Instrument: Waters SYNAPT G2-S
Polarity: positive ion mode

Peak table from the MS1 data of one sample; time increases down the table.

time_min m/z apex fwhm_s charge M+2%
12.55 227.125 4.5e2 37 - -
12.55 180.113 4.3e2 113 - -
12.61 630.024 1.7e3 21 3 -
12.61 230.248 1.4e3 235 - -
12.61 678.674 1.3e3 17 3 -
12.61 620.669 1.3e3 28 3 -
12.61 639.371 1.3e3 28 - -
12.61 644.695 1.2e3 25 3 -
12.61 315.178 1.2e3 190 - -
12.61 669.325 1.2e3 28 3 -
12.61 635.346 1.2e3 25 3 -
12.61 658.675 1.0e3 25 3 -
12.61 684.336 9.9e2 21 - -
12.61 694.019 8.6e2 20 - -
12.61 673.350 7.8e2 24 3 -
12.61 698.677 7.3e2 24 - -
12.61 674.984 5.4e2 28 - -
12.61 689.327 5.3e2 24 - -
12.61 504.846 4.8e2 65 - -
12.69 649.324 2.7e3 20 3 -
12.69 664.335 1.8e3 28 - -
12.69 630.018 1.7e3 32 3 -
12.69 610.022 1.5e3 20 3 -
12.69 608.368 1.5e3 25 3 -
12.69 623.379 1.2e3 37 - -
12.69 595.679 1.2e3 42 3 -
12.69 624.695 1.1e3 21 3 -
12.69 628.370 9.6e2 24 3 -
12.69 693.350 9.0e2 28 - -
12.69 166.085 8.6e2 61 - -
12.69 231.121 7.4e2 218 - -
12.69 669.387 7.1e2 24 - -
12.69 638.055 7.1e2 17 - -
12.69 669.667 6.1e2 41 3 -
12.69 656.793 4.7e2 153 - -
12.74 600.670 3.4e3 20 3 -
12.74 619.974 2.8e3 29 3 -
12.74 595.347 2.5e3 24 - -
12.74 634.650 2.4e3 24 3 -
12.74 615.347 2.3e3 25 3 -
